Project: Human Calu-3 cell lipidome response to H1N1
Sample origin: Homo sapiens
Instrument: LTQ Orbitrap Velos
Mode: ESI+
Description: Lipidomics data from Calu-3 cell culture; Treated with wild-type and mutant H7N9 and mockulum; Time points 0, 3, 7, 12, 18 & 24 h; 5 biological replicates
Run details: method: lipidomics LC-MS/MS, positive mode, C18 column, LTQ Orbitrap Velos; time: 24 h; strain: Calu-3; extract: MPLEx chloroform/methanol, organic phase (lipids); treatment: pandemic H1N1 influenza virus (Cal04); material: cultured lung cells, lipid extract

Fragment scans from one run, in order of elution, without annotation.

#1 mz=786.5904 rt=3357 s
m/e,abundance
184.042,999
286.359,113
371.913,58
465.365,55
500.560,101
504.404,78
522.306,328
584.813,48
603.558,59
614.828,97
656.757,39
663.707,125
678.519,38
726.636,203
727.691,343
752.173,178

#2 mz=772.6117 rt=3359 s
m/e,abundance
184.064,999
185.055,159
186.054,60
386.398,56
412.454,35
507.579,35
631.458,112
649.648,57
729.571,571
772.609,50

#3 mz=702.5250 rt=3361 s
m/e,abundance
288.209,54
291.892,35
307.381,71
337.250,109
338.297,306
364.379,246
365.420,999
366.289,723
392.399,227
423.702,59
504.000,87
561.272,60
620.732,103
685.631,135
689.292,137

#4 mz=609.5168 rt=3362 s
m/e,abundance
135.076,47
145.121,46
159.163,42
171.149,49
185.129,61
187.000,77
201.154,41
203.090,69
225.257,42
261.242,59
267.244,74
269.223,52
277.233,54
279.263,999
285.317,65
287.315,76
291.311,38
303.327,44
305.283,532
311.347,74
325.191,45
383.405,42
437.488,43
511.550,37
517.533,157
535.574,84
573.670,80
591.592,449

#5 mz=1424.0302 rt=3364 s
m/e,abundance
105.120,27
118.109,31
143.030,30
157.100,27
167.195,28
184.071,999
197.779,29
260.086,31
305.098,25
331.378,34
408.068,32
415.503,28
497.302,30
623.453,28
637.580,32
642.569,37
738.863,29
740.923,36
789.736,30
825.804,33
869.394,27
1051.130,27
1190.936,41
1201.106,34
1269.222,123
1297.912,114

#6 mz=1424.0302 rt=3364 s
m/e,abundance
321.763,81
544.310,181
602.786,73
639.148,68
664.048,105
690.704,670
706.740,999
718.572,416
721.602,222
731.688,397
732.743,476
734.714,442
736.676,191
762.681,364
901.884,575
933.973,148
1015.370,125
1060.301,390
1078.466,172
1135.012,98
1187.576,183
1280.244,650
1407.888,228

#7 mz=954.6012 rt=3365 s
m/e,abundance
250.268,149
262.193,113
356.206,105
440.972,43
612.629,999
613.782,111
614.692,142
630.708,484
653.792,88
687.420,47
771.577,98
872.616,77
894.319,79
915.948,58
920.417,252

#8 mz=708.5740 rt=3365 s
m/e,abundance
124.999,22
184.071,999
185.075,254
186.076,106
266.281,76
267.285,66

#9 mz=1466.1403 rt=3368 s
m/e,abundance
454.197,47
706.655,924
719.700,76
720.748,313
760.790,999
761.938,230
766.844,82
879.948,177
886.839,163
914.565,100
1040.536,47
1157.958,231
1216.466,65
1265.223,653
1309.185,60
1319.967,182
1400.518,48
1458.762,68

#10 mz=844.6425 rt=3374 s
m/e,abundance
184.057,412
238.773,42
264.256,102
310.051,56
374.342,68
419.447,99
464.480,64
478.314,65
487.975,93
532.196,32
564.287,71
578.310,67
606.720,97
659.673,104
720.559,50
730.174,42
766.730,27
784.882,484
785.564,999
813.665,180

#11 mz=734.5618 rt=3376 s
m/e,abundance
183.988,999
185.059,107
266.309,29
292.281,52
293.303,89
717.524,31

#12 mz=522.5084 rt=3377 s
m/e,abundance
104.106,28
184.071,82
252.266,76
253.269,124
254.273,62
257.263,24
264.266,514
265.269,999
266.272,537
282.276,87
283.279,196
284.283,107
504.501,36
522.509,22

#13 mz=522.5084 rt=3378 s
m/e,abundance
183.171,56
184.145,515
492.758,143
504.542,999

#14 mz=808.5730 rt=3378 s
m/e,abundance
146.980,999
184.071,212
265.250,47
467.248,80
504.339,21
603.528,461
625.510,831
749.501,216
808.574,85

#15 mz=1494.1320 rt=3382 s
m/e,abundance
706.645,259
707.629,186
708.639,44
720.666,37
732.700,225
733.616,290
734.613,758
746.530,31
747.690,22
748.747,126
760.672,999
761.610,216
762.692,40
774.714,137
775.784,41
786.621,206
787.716,259
788.605,38
800.730,31
801.730,32
884.692,21
917.686,40
943.802,130
944.805,65
969.817,22
970.717,23
1434.427,42
1435.224,97

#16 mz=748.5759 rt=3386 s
m/e,abundance
183.959,462
185.009,89
186.090,44
188.189,47
358.103,20
420.777,27
478.049,34
529.107,51
565.424,84
567.537,34
585.514,95
603.692,111
607.634,54
623.648,61
624.591,72
625.607,999
626.480,92
706.676,36

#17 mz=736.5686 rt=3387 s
m/e,abundance
184.011,999
186.057,141
271.328,116
287.156,85
301.686,53
420.133,51
589.565,50
590.792,203
596.195,168
612.633,726
639.602,135

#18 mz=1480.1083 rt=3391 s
m/e,abundance
692.547,269
693.616,362
694.654,53
718.622,861
719.630,999
720.661,306
732.669,176
733.727,188
734.721,159
735.739,77
744.675,143
745.594,221
746.779,59
760.600,744
761.649,942
762.728,178
774.672,111
775.642,172
786.681,189
787.694,372
788.691,50
902.811,62
943.823,61
944.697,159
945.739,48
970.819,97
1420.317,101
1421.240,65

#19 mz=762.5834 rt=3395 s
m/e,abundance
183.994,999
184.980,260
185.977,126
378.255,179
385.306,48
744.639,39

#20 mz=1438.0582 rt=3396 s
m/e,abundance
90.968,42
184.071,999
240.952,43
278.723,41
462.085,42
577.512,50
578.516,105
693.502,41
722.778,46
904.908,47
907.364,52
1269.385,131
1298.081,249
1426.299,47

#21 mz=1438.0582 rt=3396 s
m/e,abundance
577.756,378
578.547,317
678.834,146
692.807,102
693.619,394
706.628,693
718.739,372
719.639,999
733.472,211
746.703,215
755.072,49
843.860,170
847.792,74
864.431,78
902.844,245
914.851,231
918.638,543
960.956,48
1236.823,97
1276.893,73
1338.172,85
1339.994,96

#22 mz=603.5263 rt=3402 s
m/e,abundance
135.050,47
149.055,64
151.086,26
163.080,45
165.121,34
247.170,205
265.208,999
266.159,45
303.269,24
321.258,299
322.336,25
529.532,203
547.569,48

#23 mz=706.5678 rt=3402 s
m/e,abundance
183.965,37
264.305,26
266.310,789
267.211,92
285.161,18
361.419,34
420.329,98
528.128,27
551.672,47
552.710,41
610.520,21
644.248,24
663.498,113
706.573,999

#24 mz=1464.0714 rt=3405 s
m/e,abundance
577.570,123
578.592,123
579.553,30
603.537,62
604.545,307
605.629,144
692.563,39
703.625,51
704.645,91
706.768,33
718.590,254
719.687,295
720.670,74
730.716,92
731.669,45
732.737,999
733.639,73
744.672,431
745.656,558
746.656,257
758.752,37
760.606,155
770.595,59
902.902,42
915.830,58
927.966,31
943.788,67
1405.094,57

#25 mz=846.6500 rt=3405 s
m/e,abundance
183.992,999
246.901,20
339.286,79
393.158,116
428.428,140
520.495,61
562.465,90
566.425,56
572.565,52
580.707,112
582.090,205
605.765,155
661.682,133
663.520,38
694.274,104
700.556,32
705.623,101
748.533,277
786.781,138
799.530,78
809.638,48
819.488,50
829.145,186
831.193,132
832.786,124

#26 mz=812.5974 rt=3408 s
m/e,abundance
184.061,999
185.139,118
186.112,73
208.003,216
234.162,49
426.486,126
432.038,40
525.544,53
528.499,72
529.556,64
530.330,65
592.900,29
605.658,428
628.701,113
629.493,125
631.977,120
632.711,205
645.595,55
651.024,44
715.710,73
726.891,127
753.487,122
777.469,124

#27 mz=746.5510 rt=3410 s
m/e,abundance
184.071,999
185.075,139
186.075,34
603.526,26
604.530,34
605.534,297

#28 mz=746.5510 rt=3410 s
m/e,abundance
184.031,155
185.113,25
603.640,97
604.612,160
605.601,999
606.331,22

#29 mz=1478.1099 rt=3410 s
m/e,abundance
605.534,27
688.593,30
692.547,370
706.383,51
716.667,54
717.625,64
718.594,999
727.112,25
732.575,274
733.562,148
734.541,170
744.656,230
745.674,183
746.717,74
747.622,30
758.707,34
760.664,791
761.653,50
771.786,40
774.662,114
786.676,213
787.581,47
800.647,49
875.679,31
901.672,36
928.711,29
943.767,95
1419.131,125

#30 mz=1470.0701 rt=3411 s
m/e,abundance
578.708,244
603.731,999
617.672,183
706.702,130
707.776,270
720.793,487
726.677,783
732.839,87
734.171,243
734.890,801
735.621,855
737.466,197
738.776,174
744.704,234
748.628,166
749.705,449
762.698,134
768.611,275
774.760,345
861.889,158
919.850,139
992.604,239
1186.913,83
1204.730,91
1214.753,177
1218.908,179
1254.893,118
1411.156,141

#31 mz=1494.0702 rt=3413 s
m/e,abundance
604.707,45
707.663,55
709.221,22
732.724,123
733.668,176
734.668,999
735.628,885
736.690,228
748.550,174
749.656,44
751.589,42
760.696,740
761.701,833
762.650,347
763.676,41
774.754,182
775.697,144
776.690,73
788.649,45
820.810,27
918.676,45
943.857,56
944.702,27
947.371,26
1436.251,84

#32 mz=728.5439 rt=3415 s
m/e,abundance
93.070,28
95.084,46
97.100,48
109.100,34
111.115,24
146.980,53
184.071,129
195.068,22
241.117,23
266.282,35
267.283,53
337.271,108
338.273,167
339.278,73
352.970,24
363.285,570
363.900,24
364.288,999
365.291,705
366.261,119
523.506,48
581.157,24
587.530,140
660.607,23
660.721,27
669.477,168
681.835,26
728.543,60

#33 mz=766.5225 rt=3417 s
m/e,abundance
163.914,24
184.029,55
484.305,50
625.513,407
643.531,58
668.530,83
707.544,188
723.461,999

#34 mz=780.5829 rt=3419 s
m/e,abundance
184.045,999
262.162,299
273.128,140
348.325,261
526.361,611
547.710,328
599.991,670
639.653,580
721.566,911
737.504,860

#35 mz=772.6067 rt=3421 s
m/e,abundance
183.998,999
184.998,209
186.038,87
603.793,23
631.640,101
729.577,411

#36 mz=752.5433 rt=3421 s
m/e,abundance
184.189,103
185.088,163
266.320,138
267.711,125
356.778,110
360.357,155
363.267,73
364.351,140
365.424,999
366.260,129
387.281,236
388.405,312
389.445,136
392.358,272
393.446,122
394.848,240
449.267,97
485.704,146
497.237,97
537.726,56
611.574,92
653.639,327
693.557,262
706.529,31
708.752,279
728.879,127
733.733,985
734.674,423

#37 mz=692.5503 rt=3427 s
m/e,abundance
184.004,973
273.082,599
350.282,615
351.382,999
353.429,342
378.322,339
408.430,501
494.567,184
522.019,151
626.558,395
649.643,408
651.823,350
654.968,207
672.313,794
682.245,568

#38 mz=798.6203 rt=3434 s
m/e,abundance
184.036,999
185.131,137
186.054,92
459.326,23
475.366,27
511.026,22
615.453,75
739.761,155
755.549,231
793.769,21

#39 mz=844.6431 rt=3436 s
m/e,abundance
184.196,191
249.096,50
325.273,63
444.082,24
462.377,24
464.486,36
466.426,96
578.451,54
580.507,72
602.402,31
604.182,46
658.662,29
659.721,218
703.718,206
746.697,91
757.548,42
768.765,111
784.684,164
785.624,999
801.875,56

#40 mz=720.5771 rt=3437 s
m/e,abundance
184.072,483
185.029,129
266.255,62
280.307,999
416.229,69
434.350,46
439.767,88
479.280,33
575.688,355
583.456,59
597.580,109
620.379,56
675.613,93

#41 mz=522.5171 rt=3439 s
m/e,abundance
184.100,505
201.832,56
211.226,129
376.783,150
411.113,35
479.197,92
504.465,999

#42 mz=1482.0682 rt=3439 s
m/e,abundance
512.369,70
528.313,98
603.721,193
612.668,173
630.723,450
646.579,62
718.691,132
719.589,589
720.670,743
721.738,346
732.630,108
734.604,73
746.724,57
748.686,125
761.738,703
762.713,153
763.854,128
774.802,159
775.787,176
792.830,223
885.911,75
944.371,123
945.757,97
954.855,477
1116.790,999
1283.662,88
1319.978,500
1422.383,326

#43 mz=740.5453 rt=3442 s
m/e,abundance
95.085,26
121.100,26
135.115,20
146.980,486
184.071,30
279.265,149
361.270,50
362.273,85
363.276,38
378.273,21
379.276,22
535.502,215
557.483,114
599.490,21
681.474,999
740.547,303

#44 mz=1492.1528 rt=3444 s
m/e,abundance
706.732,28
718.619,907
719.608,299
721.582,23
732.588,254
733.576,89
734.648,27
744.653,68
745.667,26
746.747,21
747.633,20
748.654,65
758.617,29
760.639,101
761.575,39
771.676,21
772.633,37
773.709,27
774.626,999
775.626,305
786.733,31
788.666,160
789.667,51
901.578,40
957.779,78
958.705,49
1433.153,54
1434.242,44

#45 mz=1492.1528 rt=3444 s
m/e,abundance
718.605,785
719.666,59
720.611,140
721.655,81
732.614,235
733.699,68
734.643,36
744.682,126
745.669,72
746.694,131
747.597,86
748.685,90
758.709,89
759.622,60
760.649,109
770.610,93
771.715,193
772.733,138
773.995,120
774.728,999
775.499,34
786.743,53
787.698,32
788.685,170
901.704,38
957.791,72
1432.185,40
1433.238,58

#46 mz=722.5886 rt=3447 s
m/e,abundance
124.999,21
184.071,999
185.075,252
186.075,111

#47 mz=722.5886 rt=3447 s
m/e,abundance
184.056,999
184.993,338
186.113,117
576.536,62
598.546,136
599.636,60
624.597,23
642.209,22
661.996,23

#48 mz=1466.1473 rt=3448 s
m/e,abundance
718.625,190
719.664,121
720.685,883
721.655,999
722.611,363
732.688,37
734.761,92
735.739,121
736.801,29
744.665,454
745.649,717
746.638,441
747.681,109
748.623,183
758.624,83
759.672,129
760.776,108
903.618,71
904.699,58
905.736,20
927.764,52
928.868,113
929.758,50
930.753,24
1406.135,59
1407.273,74

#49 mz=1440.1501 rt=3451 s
m/e,abundance
718.661,283
719.665,336
720.645,999
721.633,524
722.626,79
732.683,50
733.689,70
734.677,141
735.662,69
901.681,33
902.689,36
903.691,56
904.692,28
1380.208,33
1381.134,29

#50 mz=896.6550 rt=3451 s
m/e,abundance
184.105,773
195.975,156
208.060,154
273.706,131
286.030,82
398.953,197
408.838,84
476.271,128
488.332,150
504.285,483
513.604,289
518.567,289
533.225,268
553.381,233
591.547,73
598.389,256
601.032,148
604.625,203
611.436,111
626.401,295
656.431,174
816.687,457
825.752,286
826.495,87
836.732,999
837.720,933
876.644,183
878.657,217

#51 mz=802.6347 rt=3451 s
m/e,abundance
183.961,999
184.978,259
186.091,152
390.370,80
413.491,21
464.353,81
496.522,23
518.523,20
519.341,35
538.488,21
577.695,21
603.485,49
617.471,25
743.580,27
744.636,67
784.574,32
